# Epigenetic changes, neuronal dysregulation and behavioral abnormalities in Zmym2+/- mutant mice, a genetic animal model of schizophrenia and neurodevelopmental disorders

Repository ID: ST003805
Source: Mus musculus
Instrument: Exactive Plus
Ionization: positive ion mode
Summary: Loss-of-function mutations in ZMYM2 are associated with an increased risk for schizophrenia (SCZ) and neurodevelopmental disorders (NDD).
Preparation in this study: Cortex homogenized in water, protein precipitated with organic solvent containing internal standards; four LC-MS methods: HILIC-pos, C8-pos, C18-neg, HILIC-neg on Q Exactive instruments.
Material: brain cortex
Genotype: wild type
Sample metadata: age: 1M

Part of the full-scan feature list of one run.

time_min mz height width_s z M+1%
4.53 592.266 9.0e4 4 1 42
4.53 313.077 8.5e4 2 - -
4.53 299.062 7.9e4 3 - -
4.53 224.063 8.2e4 3 - -
4.53 328.321 7.7e5 3 1 21
4.54 450.158 2.9e5 235 - -
4.54 307.191 2.4e5 7 - -
4.54 342.301 2.3e5 4 1 22
4.54 358.359 2.2e5 5 - -
4.54 424.342 9.0e4 3 1 33
4.54 307.263 7.8e4 5 - -
4.54 261.243 1.5e5 3 1 16
4.54 512.396 8.4e4 33 - -
4.56 273.262 1.0e5 5 - -
4.56 472.343 8.6e4 3 - -
4.56 305.269 1.6e5 3 1 17
4.57 322.295 1.5e5 3 - -
4.57 542.427 8.1e4 3 1 32
4.57 272.259 6.4e5 5 - -
4.57 410.348 1.1e5 3 1 27
4.57 498.400 1.0e5 3 1 24
4.57 473.288 8.0e4 12 - -
4.57 448.343 4.4e5 3 1 29
4.57 360.311 3.4e5 3 1 25
4.57 454.374 1.3e5 3 1 24
4.57 366.322 9.7e4 3 - -
4.58 294.241 3.4e5 5 - -
4.58 254.248 8.3e4 3 - -
4.58 536.416 1.1e5 3 1 31
4.59 448.364 6.8e5 3 1 28
4.59 470.254 5.2e5 3 1 36
4.59 475.210 3.5e5 3 1 33
4.59 492.390 3.3e5 3 1 30
4.59 466.375 1.1e5 5 - -
4.59 422.348 1.0e5 5 - -
4.59 484.270 9.4e4 3 1 36
4.59 491.184 8.2e4 4 - -
4.59 321.240 5.8e5 4 1 17
4.59 299.258 5.8e5 4 1 22
4.59 494.325 3.7e5 5 1 32
